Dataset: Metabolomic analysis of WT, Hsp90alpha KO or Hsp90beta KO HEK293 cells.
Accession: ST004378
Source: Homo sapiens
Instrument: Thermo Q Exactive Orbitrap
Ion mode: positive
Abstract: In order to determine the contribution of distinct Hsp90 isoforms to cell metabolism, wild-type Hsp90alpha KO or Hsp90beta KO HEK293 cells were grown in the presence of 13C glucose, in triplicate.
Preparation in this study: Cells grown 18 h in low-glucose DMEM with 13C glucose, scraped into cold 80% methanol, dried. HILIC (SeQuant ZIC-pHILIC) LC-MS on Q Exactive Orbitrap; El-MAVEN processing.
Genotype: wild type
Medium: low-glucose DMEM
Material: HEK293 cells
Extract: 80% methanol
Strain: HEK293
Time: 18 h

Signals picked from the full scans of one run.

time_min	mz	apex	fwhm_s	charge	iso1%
8.50	196.181	2.8e4	25	-	-
8.50	354.285	2.5e4	20	-	-
8.52	226.012	7.6e4	19	-	-
8.52	277.002	6.2e4	16	-	-
8.52	165.113	5.9e4	38	-	-
8.52	128.953	5.4e4	10	-	-
8.52	146.092	4.0e4	14	-	-
8.52	149.023	2.7e4	72	-	-
8.54	163.110	2.9e5	12	-	-
8.54	233.051	7.5e4	26	-	-
8.54	574.271	4.4e4	12	-	-
8.54	222.196	4.4e4	9	-	-
8.54	233.063	3.8e4	10	-	-
8.54	304.248	3.7e4	25	-	-
8.54	486.115	3.6e4	7	-	-
8.54	146.154	3.6e4	32	-	-
8.54	180.886	3.5e4	5	-	-
8.56	529.134	7.9e4	12	-	-
8.56	118.123	5.8e4	86	-	-
8.56	142.134	4.5e4	31	-	-
8.56	540.087	4.2e4	16	-	-
8.56	221.113	4.1e4	16	-	-
8.56	87.044	4.1e4	15	-	-
8.56	211.144	3.9e4	16	-	-
8.56	155.118	3.4e4	27	-	-
8.56	354.077	2.9e4	9	-	-
8.56	237.196	2.5e4	19	-	-
8.58	189.087	3.6e5	26	1	9
8.58	162.121	2.0e5	12	-	-
8.58	162.123	1.0e5	15	-	-
8.58	377.069	8.4e4	11	-	-
8.58	390.097	6.8e4	13	-	-
8.58	371.052	6.5e4	12	-	-
8.58	144.065	5.4e4	84	-	-
8.58	125.107	5.4e4	23	-	-
8.58	145.257	5.1e4	10	-	-
8.58	349.070	3.7e4	11	-	-
8.60	168.099	6.6e4	13	-	-
8.60	552.126	5.6e4	11	-	-
8.60	172.060	5.0e4	27	-	-
8.60	168.123	4.2e4	6	-	-
8.60	311.022	3.9e4	9	-	-
8.60	551.115	3.9e4	5	-	-
8.60	587.169	2.9e4	13	-	-
8.60	182.190	2.8e4	11	-	-
8.62	182.072	1.9e5	12	-	-
8.62	530.144	9.0e4	11	-	-
8.62	263.061	6.9e4	26	-	-
8.62	242.019	4.5e4	13	-	-
8.62	518.105	4.4e4	15	-	-
8.62	333.168	4.4e4	17	-	-
8.62	279.159	3.9e4	6	-	-
8.62	251.185	3.3e4	57	-	-
8.62	574.107	3.3e4	9	-	-
8.62	170.081	3.2e4	26	-	-
8.62	103.125	3.1e4	80	-	-
8.62	185.098	3.1e4	11	-	-
8.62	556.217	3.0e4	15	-	-
8.62	167.089	2.8e4	31	-	-
8.64	144.048	2.7e5	11	-	-
8.64	343.234	1.4e5	16	-	-
8.64	199.039	7.4e4	49	-	-
8.64	302.081	6.9e4	20	-	-
8.64	603.147	6.3e4	13	-	-
8.64	267.071	5.5e4	13	-	-
8.64	266.109	5.2e4	13	-	-
8.64	227.042	4.2e4	15	-	-
8.64	199.180	3.4e4	43	-	-
8.64	441.118	3.2e4	11	-	-
8.64	138.066	2.9e4	78	-	-
8.64	513.156	2.7e4	7	-	-
8.66	223.107	2.8e5	15	1	14
8.66	401.102	1.9e5	15	1	20
8.66	581.165	1.5e5	11	-	-
8.66	582.175	1.5e5	11	1	30
8.66	321.076	1.3e5	21	-	-
8.66	429.100	6.6e4	15	-	-
8.66	604.157	6.4e4	10	-	-
8.66	626.139	4.6e4	9	-	-
8.66	126.128	4.1e4	56	-	-
8.66	384.113	3.7e4	19	-	-
8.66	181.015	2.9e4	30	-	-
8.68	445.145	7.1e4	12	-	-
8.68	344.170	6.9e4	21	-	-
8.68	107.049	5.6e4	12	-	-
8.68	188.070	5.3e4	18	-	-
8.68	257.124	4.6e4	13	-	-
8.68	228.232	4.0e4	54	-	-
8.68	240.065	3.3e4	31	-	-
8.68	588.178	3.3e4	10	-	-
8.68	196.181	3.3e4	21	-	-
8.68	580.154	3.1e4	10	-	-
8.68	224.088	2.8e4	48	-	-
8.68	178.086	2.8e4	9	-	-
8.70	119.049	1.7e5	16	-	-
8.70	183.078	1.6e5	15	-	-
8.70	305.098	1.5e5	21	1	18
8.70	302.121	1.5e5	13	-	-
8.70	166.051	1.2e5	140	-	-
8.70	395.080	1.2e5	17	-	-
8.70	208.075	9.1e4	48	-	-
8.70	423.083	8.6e4	19	-	-
8.70	400.091	8.6e4	17	-	-
8.70	279.038	8.2e4	27	-	-
8.70	570.137	8.1e4	11	-	-
8.70	137.060	8.0e4	16	-	-
8.70	566.197	7.9e4	11	1	52
8.70	118.065	7.4e4	16	-	-
8.70	385.136	6.0e4	11	-	-
8.70	461.123	5.3e4	14	-	-
8.70	442.128	5.2e4	10	-	-
8.70	264.071	4.6e4	20	-	-
8.70	227.069	4.2e4	17	-	-
8.70	151.087	3.6e4	60	-	-
8.70	329.159	3.0e4	59	-	-
8.70	122.085	2.9e4	7	-	-
8.72	308.141	3.0e5	12	-	-
8.72	204.063	1.7e5	13	-	-
8.72	250.051	1.6e5	17	-	-
8.72	547.144	1.2e5	11	-	-
8.72	532.178	1.2e5	11	1	43
8.72	548.155	1.0e5	10	1	34
8.72	164.070	1.0e5	16	-	-
8.72	592.118	7.4e4	14	-	-
8.72	363.154	5.5e4	6	-	-
8.72	242.053	5.3e4	50	-	-
8.72	565.187	4.9e4	12	-	-
8.72	97.040	4.6e4	83	-	-
8.72	152.082	4.5e4	84	-	-
8.72	160.076	4.4e4	15	-	-
8.72	220.037	3.8e4	10	-	-
8.72	145.134	3.8e4	28	-	-
8.72	203.052	3.5e4	16	-	-
8.72	98.975	3.3e4	44	-	-
8.72	169.133	3.2e4	53	-	-
8.72	134.060	3.2e4	29	-	-
8.72	350.093	3.1e4	11	-	-
8.72	138.086	3.0e4	143	-	-
8.72	170.042	2.8e4	9	-	-
8.74	280.049	1.8e5	25	-	-
8.74	389.063	1.7e5	14	-	-
8.74	227.064	1.7e5	12	-	-
8.74	339.064	1.3e5	10	1	23
8.74	146.081	1.2e5	37	-	-
8.74	366.070	1.1e5	15	-	-
8.74	320.065	8.7e4	26	-	-
8.74	351.103	7.6e4	14	-	-
8.74	558.098	7.3e4	10	-	-
8.74	442.179	6.1e4	17	-	-
8.74	554.159	5.9e4	11	-	-
8.74	203.223	4.6e4	29	-	-
8.74	373.170	4.6e4	17	-	-
8.74	403.111	4.5e4	15	-	-
8.74	576.141	4.4e4	12	-	-
8.74	91.054	3.8e4	12	-	-
8.74	395.152	3.5e4	10	-	-
8.74	337.070	3.4e4	7	-	-
8.74	331.002	3.2e4	59	-	-
8.74	108.057	3.2e4	38	-	-
8.74	392.130	3.2e4	7	-	-
8.74	600.283	3.2e4	14	-	-
8.74	148.039	2.9e4	21	-	-
8.76	355.042	2.6e5	11	1	14
8.76	225.072	1.7e5	50	-	-
8.76	361.059	1.7e5	11	-	-
8.76	333.060	1.5e5	10	-	-
8.76	156.102	1.3e5	14	-	-
8.76	182.092	1.1e5	30	-	-
8.76	129.066	8.7e4	20	-	-
8.76	339.077	7.6e4	10	-	-
8.76	514.134	7.2e4	10	-	-
8.76	416.164	7.0e4	11	-	-
8.76	394.182	6.6e4	12	-	-
8.76	373.085	5.8e4	16	-	-
8.76	524.077	5.0e4	9	-	-
8.76	569.126	4.8e4	15	-	-
8.76	205.082	4.1e4	15	-	-
8.76	286.119	3.9e4	11	-	-
8.76	182.066	3.7e4	10	-	-
8.76	140.107	3.7e4	77	-	-
8.76	207.159	3.6e4	78	-	-
8.76	236.073	3.5e4	18	-	-
8.76	185.092	3.4e4	53	-	-
8.76	482.094	3.3e4	20	-	-
8.76	217.107	3.3e4	54	-	-
8.76	294.206	3.0e4	49	-	-
8.76	498.156	3.0e4	5	-	-
8.76	258.108	2.7e4	14	-	-
8.79	185.021	6.6e4	74	-	-
8.79	268.060	6.5e4	19	-	-
8.79	183.061	6.1e4	37	-	-
8.79	162.014	4.1e4	12	-	-
8.79	542.120	3.3e4	10	-	-
8.79	311.983	3.3e4	20	-	-
8.79	406.182	3.1e4	39	-	-
8.81	420.197	7.9e4	50	-	-
8.81	207.998	5.4e4	14	-	-
8.81	124.024	5.2e4	71	-	-
8.81	161.092	4.8e4	23	-	-
8.81	314.238	4.8e4	48	-	-
